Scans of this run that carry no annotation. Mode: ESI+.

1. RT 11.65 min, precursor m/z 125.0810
125.0797;9999, 116.9689;2356, 115.9605;942

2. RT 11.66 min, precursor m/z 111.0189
100.0123;9999, 97.0075;5512, 88.0046;4541, 83.9957;3945, 98.0026;3134, 91.0027;1838, 111.0153;1838, 87.9860;1730, 109.0161;1621, 101.0104;1405, 78.9967;1297, 101.0223;1243, 102.9556;1189, 99.9859;757

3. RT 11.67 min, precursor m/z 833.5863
184.0719;9999, 833.5836;1719, 829.5580;981, 830.5613;882, 146.9813;653, 185.0738;601, 647.5008;452, 831.5646;424, 646.4914;409

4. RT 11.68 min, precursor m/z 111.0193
88.0041;9999, 109.0154;9198, 100.0105;8334, 97.0066;7665, 91.0108;4199, 78.9975;3132, 106.0181;2534, 97.9896;2400, 111.0168;2333, 107.0111;2134, 93.0003;1999, 98.0099;1800, 101.0077;1733, 99.9093;1400

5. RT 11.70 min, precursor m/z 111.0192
88.0015;9999, 83.9941;3117, 97.0104;3064, 100.0145;1936, 78.9994;1827, 106.0136;752

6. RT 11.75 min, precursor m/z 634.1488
634.1547;9999, 374.0936;3315, 225.0428;1956, 373.0940;1862, 357.0690;1843, 358.0668;1825, 372.1030;1416, 227.0441;1359, 286.0104;1322, 375.0816;1304, 224.0669;1266, 593.5931;1155, 448.1042;1136, 301.0608;1062, 282.0526;1025, 356.0768;1006, 447.1147;1006, 297.0803;950, 362.0188;894, 355.0757;875, 226.0383;857, 264.2719;857

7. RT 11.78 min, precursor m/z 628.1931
355.0675;9999, 371.0974;8954, 373.1018;4096, 356.0652;3689, 225.0429;3410, 223.0638;2622, 299.0576;2622, 445.1256;2391, 207.0326;2239, 281.0532;1858, 285.0067;1680, 372.1062;1654, 446.1175;1476, 208.0304;1424, 297.0861;1399, 266.9932;1145, 283.0655;1043, 273.6945;992, 389.0997;992, 157.1059;967, 191.0031;916, 282.0541;916

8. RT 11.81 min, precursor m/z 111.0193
97.0083;9999, 88.0043;6640, 78.9938;2700, 92.0025;2700, 106.0151;2190, 109.0169;2190, 100.0073;2116, 98.0130;1387

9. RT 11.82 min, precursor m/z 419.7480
361.1621;9999, 163.0141;8100, 184.0699;7812, 419.7502;5986, 174.9857;4526, 362.1692;4379, 179.0100;3869, 124.9955;3283, 363.1669;3213, 171.1369;3066, 196.0656;2846, 229.0330;2846, 255.2267;2846, 193.0031;2773, 95.0492;2700, 154.9953;2627, 180.0036;2553, 183.0363;2481, 223.0209;2481, 358.1691;2481, 151.0081;2408, 184.9916;2408

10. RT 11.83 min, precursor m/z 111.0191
100.0146;9999, 88.0030;8739, 97.0073;7377, 89.0016;5434, 101.0106;3496, 106.0208;3496, 98.0061;3203, 78.9983;2912, 83.9986;2912, 108.9355;2912, 96.0069;2330

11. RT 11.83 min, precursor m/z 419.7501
361.1660;9999, 184.0738;9770, 363.1634;5058, 124.9995;4426, 163.0137;3217, 131.0012;3103, 185.0084;3103, 229.0360;2932, 204.9862;2700, 203.0192;2585, 190.9973;2356, 184.9924;2241, 155.0070;2126, 181.0260;2126, 197.0266;2126, 182.0104;2012, 212.0479;1897, 200.9921;1839, 211.0290;1839, 178.9822;1781, 253.0355;1781, 184.8951;1723

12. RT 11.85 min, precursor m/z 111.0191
88.0023;9999, 97.0095;8583, 109.0168;7377, 100.0098;4680, 106.0142;3049, 88.9652;2766, 89.0006;2766, 91.0073;2269, 97.9993;2269, 101.0086;2269

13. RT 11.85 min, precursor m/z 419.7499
184.0733;9999, 362.1685;6845, 361.1642;6508, 358.1646;6308, 86.0941;5703, 124.9957;4228, 213.0089;3154, 171.1324;3020, 363.1676;2885, 203.0180;2617, 179.0417;2551, 287.0862;2483, 349.6758;2483, 127.8617;2416, 208.9974;2416, 235.0905;2416, 281.0735;2416, 235.0665;2281, 350.6806;2214, 166.9931;2147, 205.0621;2147, 251.0248;2147

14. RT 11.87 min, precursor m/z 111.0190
88.0031;9999, 97.0094;6884, 83.9958;3166, 106.0121;2863, 109.0230;2210, 78.9940;1507, 97.9984;1206, 92.9973;553

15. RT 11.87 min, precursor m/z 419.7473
184.0728;9999, 361.1704;5829, 86.0955;3718, 223.0243;2763, 225.0231;2663, 166.0639;2512, 219.0242;2512, 169.0144;2312, 358.1713;2110, 163.0116;1959, 357.1561;1959, 197.0107;1759, 153.0529;1709, 179.0121;1709, 272.9850;1658, 194.0262;1608, 192.0090;1557, 371.6963;1557, 162.9963;1507, 316.1591;1507, 351.1896;1507, 181.0455;1457

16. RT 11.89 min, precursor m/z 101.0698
101.0708;9999, 98.0098;867

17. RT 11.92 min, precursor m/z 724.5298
724.5355;9999, 361.2712;7186, 664.4670;6044, 540.4689;5182, 364.2601;3392, 665.4738;2726, 541.4786;2497, 583.5018;2434, 184.0727;2070, 362.2751;1799, 146.9790;1353, 86.0944;1176, 584.5121;853, 266.2760;811, 279.2682;780, 95.0844;707, 364.2274;707, 203.1781;697, 666.4789;645, 157.1018;634, 187.1432;624, 484.2753;593

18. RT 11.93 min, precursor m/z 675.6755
338.3383;9999, 184.0706;6840, 339.3427;5624, 321.3269;1883, 289.0113;1391, 185.0723;1188, 672.6437;1188, 125.0012;1014, 101.0935;956, 311.2361;812, 120.0893;782, 173.1200;754, 265.0904;754, 438.3110;754, 182.1423;696, 264.2578;696, 340.3530;666, 223.0941;609, 635.3180;609, 279.2707;580, 672.4977;580, 263.2675;551

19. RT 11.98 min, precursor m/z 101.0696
101.0690;9999, 78.9791;1516, 82.0605;1311, 83.0434;533

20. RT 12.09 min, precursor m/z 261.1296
261.1299;9999, 135.0007;1319, 201.1077;1240, 177.1026;1200, 233.8914;1160, 243.8934;960, 161.0919;920, 87.0452;840, 216.1180;720, 230.8754;520

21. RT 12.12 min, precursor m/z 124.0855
124.0851;9999, 84.9604;293

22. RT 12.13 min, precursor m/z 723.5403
723.5433;9999, 664.4742;6269, 361.2754;3808, 540.4681;3808, 146.9807;3625, 184.0714;3305, 541.4823;2671, 685.4387;2539, 665.4695;2380, 585.5433;1587, 720.5257;1587, 203.1778;1561, 280.2607;1534, 121.0997;1428, 362.2771;1402, 523.4689;1402, 686.4484;1269, 666.4981;1217, 87.0472;1190, 119.0820;1164, 325.1971;1084, 364.2608;979

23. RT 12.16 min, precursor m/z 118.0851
118.0843;9999, 103.1415;629

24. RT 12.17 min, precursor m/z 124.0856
124.0858;9999, 115.9619;242

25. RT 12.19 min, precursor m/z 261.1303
261.1301;9999, 245.1511;1202, 219.8507;853, 188.9677;659, 212.8768;659, 236.8832;659, 259.2888;543

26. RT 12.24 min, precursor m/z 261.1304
261.1321;9999, 259.1161;1620, 205.1212;972, 80.9485;879, 201.1010;879, 233.9013;833, 259.2831;509

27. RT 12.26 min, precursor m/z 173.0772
173.0784;9999, 130.0591;1992, 159.0733;1133, 143.0730;937, 131.0833;820, 87.0441;781

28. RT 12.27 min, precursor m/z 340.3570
340.3594;9999, 338.3410;1914, 338.1882;700, 203.1861;529, 233.8998;428, 275.8937;414, 86.0621;357, 245.1386;300, 255.1153;300, 257.8993;300, 325.1829;300, 88.0727;286, 250.0651;286, 311.6725;286, 176.0646;229

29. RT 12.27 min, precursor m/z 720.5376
720.5394;9999, 184.0730;4912, 664.4722;810, 361.2852;781, 685.4453;615, 185.0723;586, 124.9986;410, 306.3043;371, 88.0431;352, 552.3315;342, 540.4834;332, 717.5201;322, 551.3149;293, 609.3798;283, 330.2758;264, 541.4830;264, 163.9467;254, 327.0791;254, 442.2462;254, 117.0678;244, 166.0629;244, 284.1290;244

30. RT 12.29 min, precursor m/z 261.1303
261.1271;9999, 233.9106;1466, 133.0847;1022, 164.1072;1022, 182.8681;978, 144.9795;889

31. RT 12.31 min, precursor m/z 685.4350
685.4393;9999, 184.0713;4912, 683.4529;710, 665.4597;600, 608.3776;499, 124.9978;431, 537.6835;279, 203.1320;271, 204.2005;271, 458.2850;254, 682.5247;254, 242.1433;237, 238.2240;228, 87.0243;220, 553.3373;220, 646.9780;220, 177.1096;211, 441.2108;211, 497.2598;211, 440.2014;203, 496.2519;203, 157.0844;194

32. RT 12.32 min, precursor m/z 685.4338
685.4363;9999, 184.0717;7675, 609.3945;450, 185.0730;421, 665.4563;327, 683.4756;312, 223.7458;283, 383.1450;254, 183.9869;247, 618.0628;240

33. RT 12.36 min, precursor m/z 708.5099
184.0714;9999, 495.2661;9242, 607.3911;8900, 663.4564;8066, 708.5110;7074, 439.1969;6342, 664.4620;4360, 551.3212;3916, 706.5353;2949, 552.3340;2793, 383.1433;2272, 608.3914;2036, 327.0801;1958, 496.2693;1958, 497.2750;1515, 185.0756;1435, 652.4580;1279, 706.4905;1254, 705.4708;1201, 124.9992;1044, 528.4672;1018, 648.6776;966

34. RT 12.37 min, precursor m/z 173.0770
173.0777;9999, 130.0600;1434, 132.0624;1056, 133.9295;906, 156.1173;906, 139.9628;792, 130.0265;679

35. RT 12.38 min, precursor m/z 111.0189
88.0035;9999, 97.0093;6181, 78.9933;3545, 79.9950;1909

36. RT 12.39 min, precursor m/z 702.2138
371.1004;9999, 355.0685;9154, 184.0701;6952, 223.0611;5361, 299.0604;4792, 445.1181;3886, 225.0421;3459, 356.0676;3327, 281.0501;3115, 372.1039;3003, 429.0872;2966, 285.0076;2522, 359.0300;2241, 446.1212;2241, 297.0808;2213, 373.0944;2121, 266.9960;2087, 207.0309;1990, 702.2133;1732, 341.0151;1715, 430.0878;1463, 357.0640;1366

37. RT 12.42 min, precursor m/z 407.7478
337.1627;9999, 124.9959;6083, 174.9944;6083, 339.1668;5497, 407.7427;5414, 81.0711;5000, 387.7596;5000, 181.0536;4084, 336.8074;4084, 189.0139;3667, 388.7514;3332, 234.0480;3249, 186.9809;3166, 140.9817;2917, 163.0042;2834, 373.2229;2834, 179.0368;2749, 225.0369;2749, 388.2494;2583, 227.0573;2500, 239.2392;2417, 378.2049;2417

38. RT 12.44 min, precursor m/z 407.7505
337.1596;9999, 184.0761;8603, 185.0123;6450, 190.9982;5483, 184.9847;5268, 337.1938;5053, 123.0422;4624, 170.9774;4516, 182.9928;4409, 86.0945;4301, 109.0966;4301, 317.0000;3979, 339.1571;3872, 157.0129;3547, 381.0467;3547, 251.1275;3440, 406.2461;3440, 159.9697;3225, 168.9998;3225, 230.9415;3225, 233.0848;3225, 389.2027;3225

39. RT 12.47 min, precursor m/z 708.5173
708.5159;9999, 663.4545;6767, 184.0742;5371, 495.2673;4777, 607.3876;3964, 551.3270;3742, 383.1425;2224, 664.4561;2141, 327.0751;2086, 496.2701;1988, 439.2042;1629, 705.4628;1271, 440.2054;1229, 608.3897;1229, 552.3283;1146, 706.5656;1050, 665.4713;994, 251.0452;649, 609.3820;649, 551.2821;622, 441.2097;594, 117.0883;580

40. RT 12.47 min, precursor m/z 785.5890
184.0723;9999, 782.5663;4560, 783.5720;2148, 781.5559;1599, 146.9798;1113, 647.4989;677, 599.4940;648, 723.4904;598, 785.5848;498, 86.0947;427, 185.0759;393, 722.4826;381

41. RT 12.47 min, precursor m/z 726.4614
685.4367;9999, 686.4380;4785, 184.0713;1363, 663.4431;803, 87.0424;734, 551.3199;525, 687.4531;525, 723.5424;498, 495.2654;409, 664.4639;404, 704.4716;373, 339.2862;367, 185.0749;346, 724.5064;346, 675.4515;330, 87.0301;304

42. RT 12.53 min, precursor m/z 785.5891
184.0719;9999, 782.5642;2317, 783.5692;1656, 647.5021;1653, 146.9807;1034, 781.5551;850, 785.5905;763, 185.0756;535, 648.5078;417, 599.4962;415, 86.0951;344, 723.4971;331

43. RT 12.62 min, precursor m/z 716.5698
264.2664;9999, 184.0722;8217, 698.5524;3855, 282.2763;2369, 536.4991;2192, 252.2682;1882, 518.4962;1583, 699.5562;1473, 537.5148;1384, 253.2716;1340, 520.5123;1218, 124.9967;1041, 714.5447;775, 265.2714;731, 184.0428;698, 506.4981;665, 554.5134;576, 272.2616;565, 266.2779;509, 519.4907;509, 315.2799;498, 714.4476;399

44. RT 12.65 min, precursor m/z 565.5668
282.2782;9999, 310.3107;9452, 565.5696;8949, 327.3347;2727, 299.3058;2309, 309.3250;2090, 283.2792;1618, 311.3142;1565, 281.2944;1543, 300.3055;494, 250.1817;479, 328.3357;464, 284.2872;448, 562.5302;448, 312.3200;357

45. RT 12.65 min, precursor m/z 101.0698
101.0692;9999, 100.9011;997, 100.9603;513, 100.8728;456

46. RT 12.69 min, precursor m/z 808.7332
184.0726;9999, 806.5677;1838, 146.9813;1166, 185.0760;970, 623.5053;829, 805.5583;544, 808.7326;537, 747.4940;386, 124.9980;357, 804.5587;343, 149.1298;311

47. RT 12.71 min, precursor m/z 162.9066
162.9065;9999, 135.0990;3667, 117.9739;2889, 143.9483;2889, 143.9663;2777

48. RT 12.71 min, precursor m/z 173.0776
173.0775;9999, 92.9033;909, 130.0654;749, 128.1463;641, 133.9284;535

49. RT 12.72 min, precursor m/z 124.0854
124.0852;9999, 84.0443;105, 80.0510;100

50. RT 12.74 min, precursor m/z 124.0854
124.0856;9999, 115.9634;252, 83.0597;165, 116.9733;139, 96.0360;69

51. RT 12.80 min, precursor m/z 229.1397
229.1395;9999, 119.9745;995, 211.1386;833, 162.9983;810, 130.0927;625, 148.0825;625, 165.9562;602, 141.9811;555, 186.9819;555, 184.8923;440, 189.1116;440

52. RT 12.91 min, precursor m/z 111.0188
88.0054;9999, 100.0079;6713, 98.0067;5073, 97.0079;2500, 109.0198;2214, 93.0441;1857, 103.9387;1643

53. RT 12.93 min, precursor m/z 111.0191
78.9973;9999, 88.0031;6693, 109.0163;6608, 97.0011;5217, 100.0119;5128, 101.0096;5042, 106.0010;4001, 92.9978;3129, 89.0009;3044, 81.0669;2781, 83.9959;2781, 98.0058;2001

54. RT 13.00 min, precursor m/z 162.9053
162.9066;9999, 143.9592;2950, 145.9528;2284, 127.9727;2196, 117.9807;1686, 117.9575;1531, 148.0808;1353, 119.9665;887, 124.0857;798, 161.1098;732, 85.0376;643, 134.0814;643, 87.9641;532, 116.9713;488, 126.9631;488, 91.0535;399, 118.9826;399, 149.9715;399, 147.0893;377, 114.9767;355, 129.9667;355, 114.9515;266

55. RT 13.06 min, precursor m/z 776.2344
184.0726;9999, 371.1006;6127, 355.0689;6005, 385.2697;3911, 299.0597;3801, 281.0473;3029, 285.0094;2479, 223.0623;2231, 146.9804;2107, 445.1176;2066, 356.0712;1955, 359.0248;1900, 721.4946;1859, 776.2371;1859, 225.0439;1763, 268.9860;1611, 297.0875;1611, 597.4739;1556, 774.5377;1515, 429.0916;1473, 266.9962;1377, 446.1224;1322

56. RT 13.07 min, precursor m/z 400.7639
184.0717;9999, 389.2556;6386, 380.2525;3816, 389.7555;2790, 381.2483;2551, 371.2427;2289, 390.2487;2229, 300.1553;1988, 371.7457;1626, 195.0583;1326, 390.7537;1305, 124.9983;1124, 391.2587;1084, 381.7489;1064, 294.1635;1024, 382.2471;1024, 195.0316;964, 369.7493;923, 269.0091;903, 286.1554;884, 240.9962;803, 290.2587;803

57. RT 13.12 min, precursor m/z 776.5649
184.0724;9999, 385.2733;3471, 776.5609;1755, 146.9814;619, 721.4887;619, 185.0757;606, 597.4922;587, 386.2787;555, 166.0599;529, 774.5436;477, 392.2943;471, 124.9942;464, 635.5393;458, 722.4832;445, 371.1013;439, 772.5499;426, 773.0460;361, 466.3280;355, 355.0758;348, 775.0554;342, 445.1176;335, 119.0850;329

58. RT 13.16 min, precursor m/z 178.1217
178.1242;9999, 135.9245;3247, 119.0458;1521, 157.1066;1005, 138.0962;850, 137.9216;748, 153.9342;464

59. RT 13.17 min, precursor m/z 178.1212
178.1235;9999, 135.9209;1776, 119.0500;1525, 136.9268;579, 74.9590;463, 137.9195;309

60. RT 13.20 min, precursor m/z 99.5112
97.0079;9999, 88.0044;7441, 88.9999;2683, 78.9963;2073, 97.9990;2012

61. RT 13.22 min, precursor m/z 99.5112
97.0097;9999, 88.0024;6791, 78.9980;1961, 98.0048;1660, 88.9986;792, 92.9448;792, 93.0006;755

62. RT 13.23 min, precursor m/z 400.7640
184.0719;9999, 389.2554;5995, 371.2456;4104, 380.2506;3772, 390.2570;3029, 389.7583;2661, 380.7519;1753, 371.7490;1216, 372.2450;1155, 390.7574;1155, 381.2507;966, 378.7525;934, 387.7570;925, 270.0142;700, 185.0742;639, 379.2581;635, 294.1593;630, 372.7380;561, 124.9977;557, 258.0043;434, 86.0951;413, 400.7647;410

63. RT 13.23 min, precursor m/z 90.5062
88.0031;9999, 83.9958;2641, 78.9982;934, 78.0028;411, 85.9789;316

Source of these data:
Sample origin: Mus musculus
MS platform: maXis
Title: CalTech murine model autism study
Accession: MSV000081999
